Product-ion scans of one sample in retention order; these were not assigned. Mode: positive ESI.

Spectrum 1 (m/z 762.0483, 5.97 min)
184.0718: 5
478.3327: 2
500.3226: 4
502.3365: 4
528.5139: 2
546.5211: 1
573.4968: 2
599.5060: 3
622.9348: 2
633.9276: 2
678.4536: 1
703.5737: 3
725.5725: 1
732.5113: 2
744.5650: 1
749.0787: 1
759.6077: 2
762.0425: 100

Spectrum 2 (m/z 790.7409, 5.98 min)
184.0733: 63
369.3500: 100
404.3877: 34
604.5441: 5
605.5417: 9
607.4725: 16
607.5168: 3
648.5330: 4
649.5208: 13
693.4938: 4
703.5807: 6
707.5408: 4
731.4620: 21
732.5507: 31
732.6023: 6
751.5722: 9
752.5770: 13
790.7305: 4

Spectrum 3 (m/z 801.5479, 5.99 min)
184.0735: 6
203.1454: 1
219.1747: 41
502.3244: 1
599.5111: 1
618.5134: 1
728.4589: 1
742.5031: 2
784.5184: 6
784.5638: 1
798.5692: 1
801.5566: 100

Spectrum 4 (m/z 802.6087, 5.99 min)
184.0737: 22
219.1749: 24
220.1790: 11
597.4850: 2
619.4709: 36
743.4601: 42
744.5533: 100
785.5299: 2

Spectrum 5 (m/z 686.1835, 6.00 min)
207.0340: 4
223.0639: 11
267.0005: 7
281.0521: 21
297.0838: 10
341.0189: 5
355.0708: 69
371.1037: 42
373.0842: 5
429.0912: 12
669.1564: 2
686.1859: 100

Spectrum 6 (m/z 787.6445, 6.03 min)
184.0730: 34
185.0767: 3
727.5735: 5
729.5887: 100

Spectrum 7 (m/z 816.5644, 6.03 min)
184.0726: 11
627.5343: 2
631.5508: 1
633.4893: 5
729.5881: 3
732.5583: 1
733.5599: 5
757.4811: 6
757.5389: 1
758.5629: 16
782.5710: 1
804.5541: 4
805.5596: 1
806.5776: 1
807.5701: 2
808.5565: 1
808.5887: 1
816.5748: 100

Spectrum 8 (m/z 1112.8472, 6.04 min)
184.0730: 3
703.5817: 3
706.5574: 3
725.5715: 6
727.5632: 12
727.5945: 2
728.5362: 2
729.5842: 2
732.5609: 6
732.5971: 6
734.5640: 4
739.5624: 12
744.5413: 5
752.5785: 3
754.5157: 3
754.5670: 2
1095.6721: 1
1112.8376: 100

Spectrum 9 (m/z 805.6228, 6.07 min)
125.0005: 1
184.0730: 25
600.5138: 1
621.4901: 1
622.4886: 3
645.4845: 1
732.5496: 1
745.4698: 1
746.4806: 4
769.4820: 1
782.5698: 3
787.6176: 1
805.6197: 100

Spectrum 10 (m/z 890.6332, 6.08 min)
184.0730: 10
629.5501: 2
630.5500: 15
806.5698: 13
807.5713: 100
832.5804: 16
890.6451: 11

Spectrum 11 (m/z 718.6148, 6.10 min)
124.9993: 3
184.0725: 100
185.0756: 22
700.5821: 6

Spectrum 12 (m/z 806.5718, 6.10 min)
86.0975: 1
124.9992: 3
166.0621: 1
184.0716: 25
184.8571: 2
184.9627: 1
185.0641: 2
185.1670: 1
478.3290: 1
496.3390: 2
550.3289: 1
623.5015: 1
803.9946: 7
806.5652: 100

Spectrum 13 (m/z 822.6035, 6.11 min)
184.0729: 15
185.0768: 1
603.5283: 1
734.5646: 1
735.5616: 1
739.5810: 1
763.4545: 1
764.5602: 11
792.5273: 1
806.5680: 3
815.5604: 1
816.5540: 1
820.0161: 1
822.5967: 100

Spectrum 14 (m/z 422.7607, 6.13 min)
86.0983: 2
191.0390: 3
295.1893: 3
367.1964: 100
419.2502: 5
422.7649: 30

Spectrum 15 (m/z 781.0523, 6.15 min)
184.0724: 95
185.0767: 6
458.2240: 6
550.3322: 11
597.4822: 20
645.4912: 5
721.4583: 15
721.4898: 9
732.5460: 6
733.5481: 12
754.5542: 5
755.5348: 6
758.5789: 14
759.5483: 5
759.5768: 9
760.5900: 14
761.5853: 6
781.0525: 100

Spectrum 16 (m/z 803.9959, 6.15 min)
125.0010: 2
184.0732: 74
185.0794: 8
621.4839: 24
745.4776: 20
758.5568: 6
782.5700: 86
783.5720: 100
784.5797: 42

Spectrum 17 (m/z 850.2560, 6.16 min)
184.0744: 14
223.0612: 3
267.0075: 8
281.0484: 17
297.0853: 4
341.0160: 13
355.0719: 38
371.0999: 28
371.1195: 4
429.0852: 10
445.1200: 29
503.1227: 10
593.1671: 7
802.0446: 5
804.5576: 5
815.2082: 12
815.2292: 6
850.2494: 100

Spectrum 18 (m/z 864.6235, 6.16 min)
184.0730: 13
526.3271: 4
628.5331: 3
804.5322: 3
806.5698: 100

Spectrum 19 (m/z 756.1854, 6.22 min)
125.0076: 4
184.0729: 100
185.0791: 4

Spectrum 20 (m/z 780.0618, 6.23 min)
184.0735: 50
185.0758: 7
575.5023: 3
597.4865: 13
721.4801: 20
758.5647: 80
759.5729: 100
760.5783: 47

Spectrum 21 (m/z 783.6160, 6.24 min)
86.0980: 3
125.0003: 7
184.0730: 100
185.0761: 39
497.3438: 2
781.0698: 9

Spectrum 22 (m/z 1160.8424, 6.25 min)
184.0722: 13
575.4999: 6
598.4877: 4
621.4855: 4
721.4781: 5
745.4833: 8
758.5319: 3
758.5663: 74
759.5306: 4
759.5792: 39
780.5516: 100
781.5553: 54
781.6024: 3
782.5672: 29
783.5682: 14
804.5547: 62
805.5599: 32
1160.8287: 85

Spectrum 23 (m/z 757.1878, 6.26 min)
124.9999: 3
184.0735: 100
185.0786: 7
185.0964: 3
496.3488: 8
732.5301: 3
754.5397: 3
755.5403: 5

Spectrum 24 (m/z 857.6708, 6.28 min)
184.0724: 10
758.5710: 100

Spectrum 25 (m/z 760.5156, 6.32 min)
86.0976: 2
125.0003: 6
184.0731: 100
185.0763: 51
186.0779: 25
758.1435: 8

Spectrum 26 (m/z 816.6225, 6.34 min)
184.0731: 19
758.5692: 100
808.5863: 3

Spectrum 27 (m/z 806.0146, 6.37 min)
146.9787: 2
184.0728: 84
185.0776: 3
550.3146: 2
601.5151: 2
622.4867: 5
623.4969: 18
746.4764: 6
747.4905: 22
747.5729: 7
759.5706: 3
760.5867: 5
780.5580: 3
782.5854: 4
784.5831: 91
785.5914: 100
786.5949: 46
804.0610: 3

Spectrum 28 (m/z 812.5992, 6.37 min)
184.0730: 10
185.0758: 2
186.0775: 2
341.3062: 1
627.5341: 20
629.4875: 1
753.4846: 3
812.6010: 100

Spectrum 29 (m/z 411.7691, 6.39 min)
163.0145: 9
319.1957: 100
321.2068: 24
345.2082: 6
411.7715: 36

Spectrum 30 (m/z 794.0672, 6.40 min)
184.0736: 33
185.0771: 4
605.5483: 2
780.5488: 3
781.5546: 3
784.5851: 68
785.5891: 100
786.5915: 55
794.0583: 3

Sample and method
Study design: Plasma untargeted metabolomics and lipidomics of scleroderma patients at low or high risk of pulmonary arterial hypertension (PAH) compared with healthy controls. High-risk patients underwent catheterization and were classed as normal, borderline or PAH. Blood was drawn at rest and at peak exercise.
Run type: pooled QC
Method: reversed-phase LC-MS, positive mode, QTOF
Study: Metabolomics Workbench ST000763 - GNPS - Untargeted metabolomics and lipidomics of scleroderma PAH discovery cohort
